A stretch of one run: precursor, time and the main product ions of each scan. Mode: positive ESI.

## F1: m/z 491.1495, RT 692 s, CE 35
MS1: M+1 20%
393.0363, 100% | 473.0368, 39% | 385.0276, 30% | 375.2897, 10% | 472.3697, 8% | 454.8280, 6% | 473.8415, 5% | 384.1374, 4% | 429.0162, 4% | 431.7348, 3% | 412.9106, 3% | 358.0986, 3% | 328.8947, 3% | 399.0362, 3% | 313.2036, 3% | 446.8012, 2% | 356.0229, 2% | 361.2557, 2%

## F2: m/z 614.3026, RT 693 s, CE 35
480.0887, 100% | 516.1411, 32% | 596.9856, 26% | 481.0964, 23% | 479.1692, 22% | 595.1943, 17% | 553.9267, 17% | 554.9978, 12% | 596.0045, 11% | 508.0510, 10% | 567.9804, 10% | 516.9733, 10% | 417.2420, 9% | 421.2899, 7% | 502.7355, 7% | 569.7123, 7% | 369.7234, 7% | 559.1870, 6%

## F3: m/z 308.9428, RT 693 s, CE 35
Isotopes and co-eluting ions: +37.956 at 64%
210.9872, 100% | 290.1560, 44% | 174.9653, 40% | 291.2393, 22% | 279.1953, 10% | 246.9589, 7% | 273.0221, 2% | 265.0961, 2% | 272.0820, 2% | 215.0472, 2% | 217.0689, 2% | 248.7845, 2% | 215.9292, 2% | 289.2335, 2% | 115.1178, 2% | 234.9969, 2% | 176.9992, 1% | 221.0665, 1%

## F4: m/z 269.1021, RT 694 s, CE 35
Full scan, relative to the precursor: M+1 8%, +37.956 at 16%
135.0003, 100% | 124.9508, 84% | 144.9778, 43% | 251.1889, 15% | 177.0285, 7% | 107.0360, 6% | 157.0397, 4% | 212.1210, 2% | 127.0085, 1% | 89.0371, 1% | 213.0420, 1%

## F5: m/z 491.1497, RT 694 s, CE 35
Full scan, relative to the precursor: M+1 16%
393.1067, 100% | 473.1785, 96% | 472.3197, 54% | 429.0819, 22% | 315.0109, 19% | 329.2783, 18% | 240.2934, 18% | 356.1320, 17% | 357.3524, 16% | 445.2879, 16% | 455.1999, 15% | 319.2198, 11% | 345.1218, 11% | 419.0831, 9% | 321.0995, 9% | 425.0615, 8% | 361.0480, 8% | 311.0300, 8%

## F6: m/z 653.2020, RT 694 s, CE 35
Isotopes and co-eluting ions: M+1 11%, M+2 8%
321.1896, 100% | 338.8368, 87% | 325.0891, 54% | 518.7331, 36% | 519.3950, 26% | 555.1288, 25% | 356.7444, 19% | 500.6886, 19% | 634.7354, 15% | 458.0126, 11% | 475.1960, 6% | 447.1873, 5% | 635.8656, 5% | 289.2800, 5% | 521.1148, 5% | 473.3171, 4% | 483.1487, 4% | 517.5463, 4%

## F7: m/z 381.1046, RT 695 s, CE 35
247.0063, 100% | 363.2972, 37% | 135.1280, 13% | 334.9088, 9% | 297.6794, 8% | 233.1016, 8% | 211.2679, 6% | 194.8516, 6% | 306.9987, 5% | 319.1655, 5% | 205.2299, 5% | 325.1674, 5% | 179.1915, 4% | 183.0958, 4% | 199.1346, 4% | 209.0126, 3% | 351.2653, 3% | 363.9505, 3%

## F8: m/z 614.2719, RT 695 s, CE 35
479.9957, 100% | 516.0690, 49% | 481.1508, 44% | 552.3039, 26% | 595.9540, 15% | 436.1383, 14% | 568.9656, 13% | 306.6880, 11% | 523.9826, 11% | 522.0979, 10% | 408.2103, 10% | 595.2740, 10% | 453.7891, 9% | 482.2584, 8% | 570.3799, 8% | 514.1290, 7% | 438.3215, 6% | 559.3082, 4%

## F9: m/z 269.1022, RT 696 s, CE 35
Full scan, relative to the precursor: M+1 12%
124.9378, 100% | 144.9536, 54% | 134.9627, 52% | 251.1058, 35% | 177.0423, 8% | 157.0542, 5% | 107.0823, 5% | 212.0366, 3% | 213.0878, 2% | 233.1118, 2% | 227.2482, 2% | 222.8473, 2% | 225.0041, 1% | 82.9619, 1% | 113.0502, 1% | 148.9023, 1%

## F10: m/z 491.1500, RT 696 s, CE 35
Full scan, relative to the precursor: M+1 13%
473.0121, 100% | 357.1856, 40% | 393.1403, 32% | 343.2922, 30% | 342.4203, 24% | 446.0764, 14% | 321.1530, 14% | 221.7495, 13% | 216.9277, 13% | 329.0317, 12% | 240.2632, 11% | 429.0038, 11% | 296.7686, 10% | 162.9081, 9% | 435.7943, 9% | 448.2046, 8% | 357.9098, 8% | 211.1345, 8%

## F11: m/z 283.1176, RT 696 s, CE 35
149.0004, 100% | 237.0479, 68% | 265.2259, 67% | 239.0895, 16% | 255.1035, 14% | 247.2146, 12% | 176.9608, 11% | 220.9681, 10% | 121.0731, 9% | 131.1307, 8% | 163.2099, 6% | 213.0605, 6% | 140.9757, 6% | 193.0804, 5% | 209.0650, 4% | 135.0921, 3% | 165.0985, 3% | 95.1299, 3%

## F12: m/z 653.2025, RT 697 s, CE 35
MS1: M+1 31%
504.3920, 100% | 518.8801, 62% | 321.1777, 53% | 561.4253, 52% | 599.2772, 49% | 325.1267, 44% | 594.1373, 44% | 635.3105, 39% | 461.4012, 37% | 636.2792, 35% | 554.6749, 31% | 575.0568, 29% | 473.0853, 25% | 541.4363, 23% | 356.8258, 22% | 519.6906, 22% | 322.3704, 22% | 456.9405, 19%

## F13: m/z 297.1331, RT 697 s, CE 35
148.9949, 100% | 131.0768, 7% | 279.1891, 2%

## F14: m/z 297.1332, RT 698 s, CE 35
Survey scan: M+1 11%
148.9911, 100% | 131.0248, 7%

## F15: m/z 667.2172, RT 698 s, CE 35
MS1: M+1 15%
631.2568, 100% | 607.2232, 87%

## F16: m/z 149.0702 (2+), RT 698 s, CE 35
130.9498, 100% | 103.0731, 2%

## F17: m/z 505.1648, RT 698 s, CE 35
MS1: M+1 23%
357.1216, 100% | 406.8981, 70% | 297.1032, 64% | 173.9283, 32% | 487.4968, 30% | 461.4047, 27% | 325.1332, 22% | 392.9882, 19% | 433.3035, 19% | 301.0249, 15% | 431.1909, 14% | 358.2309, 7%

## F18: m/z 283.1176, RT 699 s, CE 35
236.9741, 100% | 265.0926, 64% | 255.0125, 22% | 247.2769, 18% | 121.1254, 17% | 220.9474, 14% | 149.1437, 10% | 238.0388, 7% | 132.9534, 4% | 135.1415, 4% | 191.1628, 4% | 266.2543, 3% | 166.2136, 3% | 109.0581, 3% | 94.9541, 2% | 155.0296, 2% | 211.1305, 2% | 83.0039, 2%

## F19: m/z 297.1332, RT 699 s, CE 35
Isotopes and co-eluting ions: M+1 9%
148.9814, 100% | 131.0393, 7%

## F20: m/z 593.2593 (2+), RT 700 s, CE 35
299.6444, 100% | 444.2667, 100% | 340.4565, 90% | 423.5837, 87% | 326.4805, 86% | 291.3481, 83% | 275.3057, 71% | 575.0327, 52% | 445.2177, 46% | 492.9916, 45% | 495.1984, 34%

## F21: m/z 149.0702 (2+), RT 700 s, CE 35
130.9702, 100% | 102.9661, 2%

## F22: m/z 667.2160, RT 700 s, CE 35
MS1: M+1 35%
471.1152, 100% | 505.0258, 40% | 350.3633, 26% | 520.1448, 23%

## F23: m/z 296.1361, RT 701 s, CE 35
147.9857, 100% | 149.0227, 63% | 241.2716, 30% | 268.1046, 29% | 278.1618, 27% | 278.8154, 25% | 234.9456, 20% | 239.7995, 19% | 250.8932, 19% | 96.8964, 10% | 208.9830, 10% | 131.8924, 8%

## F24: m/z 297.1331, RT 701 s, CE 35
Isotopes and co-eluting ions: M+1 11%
148.9949, 100% | 131.0015, 7%

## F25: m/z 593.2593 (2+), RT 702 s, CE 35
445.1605, 100% | 355.7548, 74% | 304.2659, 56% | 546.6132, 52% | 347.1978, 25% | 495.1634, 15%

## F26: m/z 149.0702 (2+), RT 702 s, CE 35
130.9464, 100% | 103.0071, 2%

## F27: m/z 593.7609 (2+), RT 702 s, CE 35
494.6552, 100% | 532.9557, 58%

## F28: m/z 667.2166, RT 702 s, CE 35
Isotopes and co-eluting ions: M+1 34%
519.2431, 100% | 648.6156, 87% | 568.9653, 66% | 520.1915, 60% | 499.9409, 41% | 622.7101, 32% | 607.0212, 28% | 621.3643, 25% | 397.1681, 18% | 381.1669, 12%

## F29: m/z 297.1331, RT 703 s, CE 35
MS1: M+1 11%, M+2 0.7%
148.9789, 100% | 130.9685, 6%

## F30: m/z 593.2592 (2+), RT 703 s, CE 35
547.0851, 100% | 493.4887, 39% | 576.1622, 33%

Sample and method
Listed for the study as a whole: Petroselinum crispum, blank sample
Instrument: LTQ-FT (Thermo Fisher Scientific)
This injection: tissue: root; cultivar: Paramount; treatment: cultivation shelf grown, 15N labeled; organism: Petroselinum crispum
Dataset: LC-MS analysis of parsley
